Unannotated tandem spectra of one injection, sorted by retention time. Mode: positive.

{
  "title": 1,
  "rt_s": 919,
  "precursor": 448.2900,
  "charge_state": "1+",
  "mass": [141.1230,349.3950,390.3106,405.2353,412.4206,413.4067,430.3397,431.2360,432.1775,439.7992],
  "abundance": [7,7,100,6,10,11,63,22,16,10]
}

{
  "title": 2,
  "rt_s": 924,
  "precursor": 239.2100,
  "mass": [124.0765,138.1772,139.0578,167.1210,179.1613,182.1281,193.2148,196.1115,221.1259,222.1080],
  "abundance": [11,13,10,7,8,27,8,11,100,24]
}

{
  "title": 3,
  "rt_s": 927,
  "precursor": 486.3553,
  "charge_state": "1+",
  "mass": [399.2787,426.1533,427.1538,428.3259,445.2353,450.2104,451.2346,467.8415,468.4994,469.2398],
  "abundance": [98,36,14,18,27,13,19,22,44,100]
}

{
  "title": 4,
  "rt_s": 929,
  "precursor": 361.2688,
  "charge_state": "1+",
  "mass": [141.1621,233.2526,259.1873,277.3288,285.9337,287.2825,301.2326,325.2894,343.3289,344.2449],
  "abundance": [9,8,100,8,7,8,22,14,88,90]
}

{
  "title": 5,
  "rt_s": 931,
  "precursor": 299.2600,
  "mass": [199.0407,239.1579,243.2387,253.2668,255.2412,257.1961,263.3142,271.3133,281.2400,282.2860],
  "abundance": [100,20,20,10,6,7,7,11,38,40]
}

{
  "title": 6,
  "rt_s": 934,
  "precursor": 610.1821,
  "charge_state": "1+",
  "mass": [149.0445,221.0839,239.0946,281.0505,285.0090,299.0610,355.0692,400.9833,415.0356,418.9941],
  "abundance": [16,25,16,11,31,23,100,8,9,8]
}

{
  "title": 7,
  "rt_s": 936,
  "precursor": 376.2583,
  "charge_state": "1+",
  "mass": [247.1559,293.1976,302.2887,313.1978,316.1980,318.2736,341.2107,358.2934,359.2645,367.7891],
  "abundance": [6,27,6,7,7,9,14,100,37,8]
}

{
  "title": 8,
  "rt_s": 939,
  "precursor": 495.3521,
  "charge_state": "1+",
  "mass": [184.0259,185.1103,407.3646,408.2917,435.2327,436.2399,437.4255,451.2286,477.3722,478.3229],
  "abundance": [33,9,5,100,13,13,16,7,68,11]
}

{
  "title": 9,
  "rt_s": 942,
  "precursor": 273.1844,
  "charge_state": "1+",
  "mass": [149.0728,213.0513,215.1663,217.2075,227.2467,231.1645,255.2320,256.0883],
  "abundance": [12,5,9,11,5,10,100,22]
}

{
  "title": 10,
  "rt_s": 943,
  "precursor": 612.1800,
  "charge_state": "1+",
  "mass": [149.0445,221.0837,239.0946,285.0093,287.0064,299.0619,301.0591,355.0691,356.0694,357.0670],
  "abundance": [24,29,21,25,19,18,15,61,40,100]
}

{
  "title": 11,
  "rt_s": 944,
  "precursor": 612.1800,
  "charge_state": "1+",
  "mass": [221.1909,223.0726,281.0879,283.1212,355.1145,356.1067,357.1036,579.1030,594.4594,595.4396],
  "abundance": [4,4,6,5,61,51,100,8,8,10]
}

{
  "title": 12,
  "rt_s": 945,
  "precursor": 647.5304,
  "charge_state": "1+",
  "mass": [140.1568,488.4926,508.4665,526.6845,534.6041,535.4822,536.4818,600.6299,629.4583,630.6183],
  "abundance": [7,4,65,5,5,100,4,33,17,11]
}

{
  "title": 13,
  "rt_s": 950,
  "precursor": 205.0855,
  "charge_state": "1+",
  "mass": [81.1021,87.0883,135.1659,145.0894,148.1422,149.0365,157.1120,163.1504,164.0580,187.1613],
  "abundance": [7,8,25,13,26,100,8,57,33,75]
}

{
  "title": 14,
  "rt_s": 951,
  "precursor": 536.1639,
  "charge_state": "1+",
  "mass": [149.0446,167.0550,221.0839,223.0630,239.0946,281.0504,299.0610,344.9756,359.0274,415.0354],
  "abundance": [45,20,10,10,7,51,100,23,17,44]
}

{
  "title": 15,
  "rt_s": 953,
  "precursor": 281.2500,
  "mass": [149.1419,181.1606,205.0457,206.1158,207.1165,221.2679,225.1980,263.2701],
  "abundance": [4,8,8,12,32,6,4,100]
}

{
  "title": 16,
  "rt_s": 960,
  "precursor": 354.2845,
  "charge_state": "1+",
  "mass": [103.0650,175.0497,336.3172,337.2267],
  "abundance": [100,58,20,39]
}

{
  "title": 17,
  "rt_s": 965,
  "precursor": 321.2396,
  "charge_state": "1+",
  "mass": [109.1180,139.1769,156.1392,199.1726,209.2159,261.1250,263.0915,277.2918,293.2616,303.1501],
  "abundance": [16,10,13,10,11,18,15,10,9,100]
}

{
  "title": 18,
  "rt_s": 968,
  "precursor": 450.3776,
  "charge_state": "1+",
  "mass": [145.0611,217.0091,289.1988,361.2480,433.3288],
  "abundance": [13,5,20,5,100]
}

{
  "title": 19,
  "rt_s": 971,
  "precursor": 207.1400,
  "mass": [91.1083,123.0753,129.0396,147.0748,149.0512,150.0335,151.1651,161.1178,165.1612,189.1360],
  "abundance": [36,15,100,17,18,11,18,15,20,95]
}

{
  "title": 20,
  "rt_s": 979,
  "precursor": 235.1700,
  "mass": [97.0672,118.1145,137.1461,138.1430,151.1360,165.0467,179.0735,193.0991,207.1855,217.1378],
  "abundance": [21,24,12,12,41,60,28,23,16,100]
}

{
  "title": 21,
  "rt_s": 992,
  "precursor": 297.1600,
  "mass": [181.1027,193.1428,205.1084,219.1360,279.2539],
  "abundance": [14,5,9,100,15]
}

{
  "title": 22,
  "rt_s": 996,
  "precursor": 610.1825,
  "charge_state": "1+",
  "mass": [149.0446,221.0840,239.0946,281.0504,285.0090,299.0610,355.0693,400.9840,415.0352,418.9943],
  "abundance": [15,26,17,11,29,22,100,8,9,9]
}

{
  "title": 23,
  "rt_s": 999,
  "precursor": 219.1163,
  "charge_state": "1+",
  "mass": [135.0905,141.1548,145.1906,149.1182,159.0340,177.1621,178.0041,191.1573,201.1249,202.1324],
  "abundance": [22,20,41,21,79,29,70,32,100,45]
}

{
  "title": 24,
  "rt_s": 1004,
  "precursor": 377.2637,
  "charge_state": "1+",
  "mass": [149.0663,289.1710,293.2242,303.2574,317.1600,319.1655,321.2074,341.2668,359.2212,360.3724],
  "abundance": [5,6,6,5,15,6,10,11,100,17]
}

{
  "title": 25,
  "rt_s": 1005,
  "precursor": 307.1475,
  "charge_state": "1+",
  "mass": [151.1302,165.1422,209.0780,215.1906,229.1699,237.2205,247.1837,249.2205,250.2206,289.2722],
  "abundance": [11,11,12,10,20,10,11,21,13,100]
}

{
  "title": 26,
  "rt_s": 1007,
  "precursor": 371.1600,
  "mass": [116.9677,195.0356,268.9488,310.9957,371.1616],
  "abundance": [15,52,4,3,100]
}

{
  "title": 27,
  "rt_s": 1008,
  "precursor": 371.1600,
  "mass": [147.1449,195.1281,241.1531,259.1928,311.1551,325.3138,328.9953,353.1862,354.2433,355.1116],
  "abundance": [18,13,24,42,23,15,51,100,12,31]
}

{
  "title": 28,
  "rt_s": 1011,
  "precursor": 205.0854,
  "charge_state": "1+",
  "mass": [145.1866,149.1123,163.1601,163.9851,177.1544,187.1982,188.2172,188.8417,198.2048,200.0845],
  "abundance": [17,100,27,36,32,76,34,7,9,11]
}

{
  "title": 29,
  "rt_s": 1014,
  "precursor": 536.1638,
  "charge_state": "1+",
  "mass": [149.0445,167.0551,221.0840,223.0632,239.0946,281.0504,299.0609,344.9756,359.0276,415.0355],
  "abundance": [49,19,8,11,7,54,100,23,17,45]
}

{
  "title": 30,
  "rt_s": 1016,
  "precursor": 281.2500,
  "mass": [167.2022,205.1102,206.1981,207.1063,221.2133,223.2403,224.2726,245.2390,263.2716,264.2899],
  "abundance": [5,8,9,25,11,12,5,28,100,6]
}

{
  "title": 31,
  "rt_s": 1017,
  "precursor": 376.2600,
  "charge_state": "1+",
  "mass": [256.3037,257.3010,293.2735,302.3065,316.1451,320.1724,332.1741,358.1841,359.2029,367.9244],
  "abundance": [17,17,25,14,41,22,29,70,100,16]
}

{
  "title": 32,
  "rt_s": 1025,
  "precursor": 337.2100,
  "mass": [149.0433,263.2585,277.2327,279.1660,281.1166,291.2951,295.3124,301.3291,309.2765,319.2281],
  "abundance": [5,5,13,10,30,6,5,19,5,100]
}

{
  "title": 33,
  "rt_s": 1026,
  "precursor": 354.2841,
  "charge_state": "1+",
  "mass": [103.0648,175.0930,336.3932,337.2750],
  "abundance": [100,63,24,34]
}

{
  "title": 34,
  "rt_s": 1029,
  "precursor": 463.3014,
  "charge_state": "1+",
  "mass": [363.3300,370.8335,376.3283,403.2814,405.3013,427.4887,444.5169,445.4706,446.1990],
  "abundance": [4,10,8,8,100,7,11,26,41]
}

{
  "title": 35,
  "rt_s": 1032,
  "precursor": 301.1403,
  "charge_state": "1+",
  "mass": [135.1203,151.1492,161.2054,201.1349,217.2657,227.2558,241.1217,245.2554,273.1665,283.2514],
  "abundance": [15,12,13,12,12,11,10,11,12,100]
}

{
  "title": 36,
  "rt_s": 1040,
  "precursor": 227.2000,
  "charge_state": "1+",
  "mass": [167.1639,169.0927,181.2101,185.2361,191.2097,209.1874,210.1465],
  "abundance": [8,14,12,5,17,100,6]
}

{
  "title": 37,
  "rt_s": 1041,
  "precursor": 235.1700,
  "mass": [118.0993,138.1811,151.0577,161.1481,165.0510,178.2274,179.1142,193.0799,207.2135,217.1763],
  "abundance": [46,27,16,11,21,18,18,28,11,100]
}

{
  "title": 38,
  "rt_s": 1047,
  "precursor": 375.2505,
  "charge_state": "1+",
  "mass": [259.1556,274.1533,291.2144,291.9077,317.3197,318.2016,331.3517,333.3177,357.3232,358.2854],
  "abundance": [31,77,100,15,20,19,7,5,12,7]
}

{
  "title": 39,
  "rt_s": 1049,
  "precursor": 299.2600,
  "mass": [199.0829,211.2235,239.0623,240.2651,257.1707,263.3216,264.2352,271.2841,281.1889,282.3544],
  "abundance": [26,10,32,7,12,14,15,18,100,25]
}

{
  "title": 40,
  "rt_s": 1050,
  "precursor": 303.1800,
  "mass": [181.2260,201.1474,219.2017,243.1166,246.9830,257.2625,259.2343,275.2605,285.2903,286.2392],
  "abundance": [5,5,17,4,100,17,5,5,60,9]
}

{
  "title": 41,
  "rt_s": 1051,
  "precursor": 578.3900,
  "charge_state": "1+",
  "mass": [156.1995,174.2148,265.2967,405.4579,518.3762,519.4244,523.3732,559.8508,560.4815,561.3694],
  "abundance": [54,85,34,71,32,34,32,34,100,83]
}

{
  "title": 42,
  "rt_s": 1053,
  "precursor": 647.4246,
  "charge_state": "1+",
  "mass": [508.5562,545.4929,546.5616,547.5685,549.2562,563.4854,587.4497,591.4805,629.5692,630.5276],
  "abundance": [14,100,13,19,19,67,17,36,53,27]
}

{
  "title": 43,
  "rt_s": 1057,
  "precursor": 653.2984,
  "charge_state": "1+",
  "mass": [541.2535,579.3553,597.3799,635.3876],
  "abundance": [18,12,100,13]
}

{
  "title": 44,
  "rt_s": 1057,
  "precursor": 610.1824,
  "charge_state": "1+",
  "mass": [149.0446,221.0841,239.0946,281.0506,285.0092,299.0612,355.0695,400.9840,415.0357,418.9948],
  "abundance": [13,24,15,12,30,22,100,9,10,8]
}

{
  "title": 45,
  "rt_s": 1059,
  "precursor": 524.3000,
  "mass": [339.3176,506.3018,507.1807],
  "abundance": [100,32,20]
}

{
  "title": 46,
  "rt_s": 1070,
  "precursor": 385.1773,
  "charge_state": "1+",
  "mass": [255.1863,325.2181,329.1549,338.3832,339.2188,343.1826,349.2714,366.4237,367.3028,368.2362],
  "abundance": [17,20,15,21,16,15,14,20,100,23]
}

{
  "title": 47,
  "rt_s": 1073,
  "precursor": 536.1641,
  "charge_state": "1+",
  "mass": [149.0446,167.0551,221.0840,223.0634,281.0505,299.0611,341.0167,344.9758,359.0276,415.0357],
  "abundance": [45,19,9,10,51,100,8,22,14,43]
}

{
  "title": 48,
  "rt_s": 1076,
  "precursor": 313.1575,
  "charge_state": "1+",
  "mass": [91.0612,149.1286,217.0761,235.2308,253.2307,257.2824,268.3051,284.3387,285.2838,295.1681],
  "abundance": [19,13,59,17,5,4,6,15,10,100]
}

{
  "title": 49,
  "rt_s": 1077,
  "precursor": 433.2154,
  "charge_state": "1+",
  "mass": [98.9841,105.0334,115.0542,133.0869,169.0258,170.1409,193.1010,210.9495,313.2719,433.2182],
  "abundance": [83,31,13,7,10,15,100,12,9,7]
}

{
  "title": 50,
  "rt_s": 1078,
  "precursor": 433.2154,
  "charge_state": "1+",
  "mass": [105.0516,169.1591,265.3306,309.2161,313.2279,321.0062,322.9664,373.2425,415.2895,416.3400],
  "abundance": [32,14,18,25,11,31,18,11,100,33]
}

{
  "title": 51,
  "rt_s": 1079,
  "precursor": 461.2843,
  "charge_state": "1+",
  "mass": [95.0762,135.0799,215.2426,255.1192,271.0154,341.3084,392.3909],
  "abundance": [31,100,36,54,37,52,31]
}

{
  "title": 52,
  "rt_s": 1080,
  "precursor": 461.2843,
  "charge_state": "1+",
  "mass": [345.1061,361.3022,363.2717,387.2982,401.2204,403.2156,405.3829,442.4980,443.3522,444.3595],
  "abundance": [13,15,16,17,33,18,23,20,100,37]
}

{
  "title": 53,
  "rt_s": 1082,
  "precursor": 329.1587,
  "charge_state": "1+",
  "mass": [183.1879,187.2271,213.1259,251.0574,253.0937,255.2209,268.3225,269.1647,273.1017,311.1878],
  "abundance": [76,76,25,18,27,12,39,64,100,69]
}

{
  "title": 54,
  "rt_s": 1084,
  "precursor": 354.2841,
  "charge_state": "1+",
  "mass": [103.0508,175.0704,336.3201,337.2639],
  "abundance": [100,54,21,31]
}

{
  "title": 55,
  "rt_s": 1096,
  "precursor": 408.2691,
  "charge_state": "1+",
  "mass": [169.0662,186.2337,249.2093,281.2233,297.3011,328.3075,373.2388,389.3817,390.3478,391.2808],
  "abundance": [5,5,9,6,31,25,100,8,45,42]
}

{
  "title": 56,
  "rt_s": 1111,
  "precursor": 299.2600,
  "mass": [115.0959,180.1702,199.1611,225.2408,238.9523,253.2325,257.1959,263.3224,281.2484,282.2954],
  "abundance": [10,8,19,13,25,25,11,26,100,30]
}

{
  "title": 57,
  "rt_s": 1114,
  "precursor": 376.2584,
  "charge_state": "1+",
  "mass": [157.0930,291.0195,293.2465,299.1980,303.2563,316.1696,318.0763,341.2499,358.2383,359.2436],
  "abundance": [13,15,27,17,13,23,15,52,100,68]
}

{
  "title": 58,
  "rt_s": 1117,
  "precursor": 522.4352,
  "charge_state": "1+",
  "mass": [104.1067,145.1218,167.9796,184.0727,287.2090,393.4019,412.2846,431.1215,461.2033,479.2138],
  "abundance": [23,17,9,100,5,5,6,7,12,7]
}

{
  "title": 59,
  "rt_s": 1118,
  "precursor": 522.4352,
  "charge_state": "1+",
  "mass": [145.1097,217.1248,289.1327,361.3743,433.4797,505.3407],
  "abundance": [12,4,20,6,6,100]
}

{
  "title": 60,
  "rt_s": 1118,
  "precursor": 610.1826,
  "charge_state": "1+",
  "mass": [149.0445,221.0838,239.0943,281.0504,285.0089,299.0609,355.0691,400.9840,415.0356,418.9940],
  "abundance": [16,24,17,12,30,23,100,8,9,10]
}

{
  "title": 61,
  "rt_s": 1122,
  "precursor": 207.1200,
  "mass": [124.1585,129.0833,133.1443,149.1357,151.1671,166.1231,189.1706],
  "abundance": [11,100,4,6,4,7,21]
}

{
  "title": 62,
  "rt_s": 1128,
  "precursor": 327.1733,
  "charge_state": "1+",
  "mass": [105.0431,205.2598,207.1254,249.2237,251.0257,267.2439,285.2268,292.3292,309.2156,310.1862],
  "abundance": [9,6,100,7,18,8,6,7,36,5]
}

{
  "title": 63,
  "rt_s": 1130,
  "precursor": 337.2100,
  "mass": [249.2928,263.2667,277.2362,279.2702,281.2192,301.3698,319.2633,320.2776],
  "abundance": [6,7,5,11,4,10,100,11]
}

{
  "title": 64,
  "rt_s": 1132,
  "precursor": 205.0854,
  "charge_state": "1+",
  "mass": [109.1101,123.1446,135.1145,147.0478,149.0701,161.1676,162.9678,163.9746,165.0876,188.1452],
  "abundance": [17,26,67,14,100,19,63,15,18,37]
}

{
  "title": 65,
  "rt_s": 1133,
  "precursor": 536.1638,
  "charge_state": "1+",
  "mass": [149.0446,167.0551,221.0841,223.0632,281.0506,299.0611,341.0170,344.9758,359.0275,415.0358],
  "abundance": [47,20,11,9,53,100,7,22,15,43]
}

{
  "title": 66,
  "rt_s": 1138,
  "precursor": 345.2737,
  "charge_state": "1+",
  "mass": [155.1933,156.1397,310.2557,327.3027,328.3055],
  "abundance": [5,100,13,28,54]
}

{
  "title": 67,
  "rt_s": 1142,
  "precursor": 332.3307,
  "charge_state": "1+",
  "mass": [227.0757,248.2381,272.2943,286.2778,290.3558,296.3620,297.2816,304.1150,314.3315,315.2381],
  "abundance": [8,5,6,6,22,10,6,6,47,100]
}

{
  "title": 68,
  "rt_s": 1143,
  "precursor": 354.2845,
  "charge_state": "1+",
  "mass": [103.0383,175.1476,318.2807,336.3663,337.2935],
  "abundance": [100,68,8,25,40]
}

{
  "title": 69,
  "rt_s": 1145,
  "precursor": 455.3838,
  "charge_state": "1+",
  "mass": [239.0875,267.2350,371.2122,381.3640,395.2646,397.1898,414.2722,437.2764,438.2816,446.9982],
  "abundance": [11,13,36,10,41,13,14,100,65,14]
}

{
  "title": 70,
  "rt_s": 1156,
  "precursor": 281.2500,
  "mass": [181.1347,206.1021,207.0801,221.0365,223.1689,224.1580,238.2517,245.2720,263.1993,264.2668],
  "abundance": [14,19,39,13,9,18,11,41,100,10]
}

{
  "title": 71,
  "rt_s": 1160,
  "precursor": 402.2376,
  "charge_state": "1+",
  "mass": [312.3095,318.2320,325.0916,342.0601,343.1740,344.2737,367.1980,383.3669,384.3280,385.2216],
  "abundance": [8,66,11,16,15,8,23,13,61,100]
}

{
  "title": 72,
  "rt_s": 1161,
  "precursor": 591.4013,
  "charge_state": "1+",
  "mass": [531.3837,533.4941,573.3950,574.4954,575.2448,582.7855],
  "abundance": [11,75,28,100,4,6]
}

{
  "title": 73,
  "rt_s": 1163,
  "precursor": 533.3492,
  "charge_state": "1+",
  "mass": [194.9760,413.2491,421.4144,448.1076,473.3011,475.3282,477.2982,515.2567,516.2620,525.1273],
  "abundance": [11,12,13,12,29,27,16,100,43,16]
}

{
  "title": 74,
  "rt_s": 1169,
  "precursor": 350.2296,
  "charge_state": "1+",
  "mass": [123.8767,195.1430,195.9213,208.0481,248.0605,287.0668,292.3527,322.3984,332.2603,333.2798],
  "abundance": [7,100,7,22,11,9,7,11,55,84]
}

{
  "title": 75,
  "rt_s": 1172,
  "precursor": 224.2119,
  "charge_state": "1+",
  "mass": [124.0783,125.0640,138.0934,141.1341,152.1398,164.0836,181.2305,182.1029,206.2369,207.2183],
  "abundance": [100,18,82,8,85,21,8,13,14,18]
}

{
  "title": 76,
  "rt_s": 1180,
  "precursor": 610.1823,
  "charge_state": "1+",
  "mass": [149.0446,167.0551,221.0840,239.0946,281.0506,285.0090,299.0610,355.0693,400.9838,418.9938],
  "abundance": [37,16,51,32,24,100,44,95,20,18]
}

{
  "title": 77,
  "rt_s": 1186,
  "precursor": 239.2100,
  "mass": [124.0674,125.0553,133.0702,138.1057,139.0880,182.1765,196.1886,203.1623,221.1770,222.1350],
  "abundance": [15,9,7,11,9,31,12,5,100,29]
}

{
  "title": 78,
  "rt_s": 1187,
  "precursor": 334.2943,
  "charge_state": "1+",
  "mass": [71.0500,113.0735,131.0908,149.0916,211.1761,250.1693,275.2827,299.2984,316.2726,317.3007],
  "abundance": [6,37,100,7,7,9,5,8,27,43]
}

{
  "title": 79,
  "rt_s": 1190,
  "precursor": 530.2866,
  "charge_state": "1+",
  "mass": [389.2771,470.1362,471.2896,472.4289,495.2892,512.3028,513.3948],
  "abundance": [100,6,6,7,5,12,13]
}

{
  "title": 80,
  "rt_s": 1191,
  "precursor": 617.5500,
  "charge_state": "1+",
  "mass": [462.5063,476.4803,477.4976,478.5160,504.4968,505.4793,558.3793,559.2488,599.5550,600.5410],
  "abundance": [7,11,19,26,56,100,9,6,9,6]
}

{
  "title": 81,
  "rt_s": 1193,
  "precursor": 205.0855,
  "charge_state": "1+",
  "mass": [111.1305,123.0504,135.1479,145.0445,149.0423,161.1665,163.1392,164.0039,177.0190,187.1378],
  "abundance": [5,7,15,7,75,5,20,35,11,100]
}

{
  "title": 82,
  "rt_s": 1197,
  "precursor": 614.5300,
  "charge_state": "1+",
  "mass": [140.0871,460.4863,475.4632,476.4659,501.5263,502.5003,503.4946,597.6248],
  "abundance": [4,12,28,24,9,100,65,15]
}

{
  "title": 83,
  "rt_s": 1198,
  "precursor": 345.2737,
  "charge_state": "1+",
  "mass": [156.1660,168.0520,223.2289,271.1400,285.1555,292.2550,310.2329,327.2125,328.2448],
  "abundance": [12,35,5,5,4,6,45,31,100]
}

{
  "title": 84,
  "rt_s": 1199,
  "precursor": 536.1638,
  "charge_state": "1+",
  "mass": [149.0445,167.0551,221.0839,223.0628,239.0945,281.0504,299.0609,344.9755,359.0276,415.0355],
  "abundance": [45,20,10,11,6,52,100,22,14,41]
}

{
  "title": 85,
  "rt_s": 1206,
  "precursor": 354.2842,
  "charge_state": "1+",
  "mass": [103.0618,175.0970,232.1990,336.3966,337.2870],
  "abundance": [100,72,5,25,33]
}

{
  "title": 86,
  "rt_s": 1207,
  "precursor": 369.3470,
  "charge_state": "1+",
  "mass": [184.1812,247.2227,281.2067,291.3278,295.2321,309.2944,313.3351,327.0788,351.2145,352.4229],
  "abundance": [15,10,17,13,15,39,14,44,100,27]
}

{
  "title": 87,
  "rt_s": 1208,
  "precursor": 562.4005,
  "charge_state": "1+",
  "mass": [282.2920,502.3833,503.3564,504.3389,505.3224,518.4557,526.4629,527.2552,544.6682,545.5466],
  "abundance": [18,37,26,25,18,14,19,15,100,90]
}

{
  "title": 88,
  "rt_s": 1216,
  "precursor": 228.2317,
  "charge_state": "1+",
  "mass": [128.1709,141.9633,168.1019,170.1843,182.2223,186.1946,187.0187,192.2377,210.1685,211.1756],
  "abundance": [37,9,29,17,8,20,9,17,100,48]
}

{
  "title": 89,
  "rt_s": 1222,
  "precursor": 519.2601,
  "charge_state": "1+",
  "mass": [104.1069,105.1101,146.9815,313.2731,314.2766,459.2473,460.2509,490.4581,491.4601,519.2602],
  "abundance": [15,3,6,2,3,8,21,1,1,100]
}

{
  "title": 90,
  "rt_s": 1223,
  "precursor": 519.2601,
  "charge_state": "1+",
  "mass": [459.3019,460.3192,461.3429,474.8199,490.5708,491.5196,501.4083,502.4439],
  "abundance": [29,100,12,5,23,18,21,8]
}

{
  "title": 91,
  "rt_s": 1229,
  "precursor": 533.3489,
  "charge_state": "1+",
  "mass": [392.3317,403.3837,421.3436,457.3037,473.2093,475.3686,477.2754,515.3124,516.4186,524.8629],
  "abundance": [59,24,17,18,29,24,60,100,68,16]
}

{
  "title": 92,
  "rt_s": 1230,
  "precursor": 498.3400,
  "mass": [104.1069,105.1102,184.0730,185.0767,186.0773,441.2148,442.2192,480.3339],
  "abundance": [43,14,100,39,32,19,50,7]
}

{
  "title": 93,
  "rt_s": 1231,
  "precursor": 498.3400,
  "mass": [104.0675,184.1111,185.0499,186.0564,441.2787,442.3080,478.4257,479.4071,480.4179,481.3261],
  "abundance": [5,20,9,6,11,10,4,25,100,6]
}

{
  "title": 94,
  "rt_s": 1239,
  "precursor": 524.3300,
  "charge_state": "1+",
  "mass": [184.0580,185.0956,186.1092,506.4107,507.1628],
  "abundance": [100,10,6,44,19]
}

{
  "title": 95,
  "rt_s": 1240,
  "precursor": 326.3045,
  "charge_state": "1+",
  "mass": [284.2773,298.3618,299.1828,308.3181,309.3786],
  "abundance": [14,100,5,21,20]
}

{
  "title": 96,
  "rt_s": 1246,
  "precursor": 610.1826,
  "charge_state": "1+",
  "mass": [149.0445,221.0838,239.0943,281.0503,285.0089,299.0607,355.0691,400.9839,415.0354,418.9943],
  "abundance": [16,23,15,11,31,22,100,8,9,8]
}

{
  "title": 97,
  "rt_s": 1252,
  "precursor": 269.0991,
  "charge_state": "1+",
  "mass": [109.1295,127.0944,209.1723,211.1852,223.2283,227.2037,233.2788,237.2223,251.2116,252.2292],
  "abundance": [6,5,13,10,8,9,33,11,100,8]
}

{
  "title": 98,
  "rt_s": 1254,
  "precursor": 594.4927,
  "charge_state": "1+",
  "mass": [104.1069,128.0359,145.1217,184.0730,213.0543,331.7310,409.1053,453.2039,458.2879,560.6085],
  "abundance": [21,5,8,100,10,5,10,5,6,5]
}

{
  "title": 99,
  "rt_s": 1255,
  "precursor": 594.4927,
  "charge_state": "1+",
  "mass": [145.0935,184.0786,217.1561,289.3078,361.3279,433.4209,505.5730,534.4955,576.3275,577.5139],
  "abundance": [17,8,4,26,9,7,4,7,15,100]
}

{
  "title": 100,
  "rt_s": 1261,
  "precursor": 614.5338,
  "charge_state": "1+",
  "mass": [415.3310,460.5071,475.4960,501.5695,502.5246,503.4625,597.5406],
  "abundance": [56,11,28,10,100,5,16]
}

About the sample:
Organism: Homo sapiens
Mass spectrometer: LTQ Orbitrap Velos
Study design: Primary human airway epithelial cells were infected with icMERS-CoV or mock-infected and collected over a time course (0 to 48 h) for lipidomics. The design allows comparison of infected versus mock cells at matched time points.
Method: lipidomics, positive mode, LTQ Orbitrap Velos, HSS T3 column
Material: primary human airway epithelial cells
Time: 0 h
Extract: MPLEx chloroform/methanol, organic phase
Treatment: icMERS-CoV infection
Dataset: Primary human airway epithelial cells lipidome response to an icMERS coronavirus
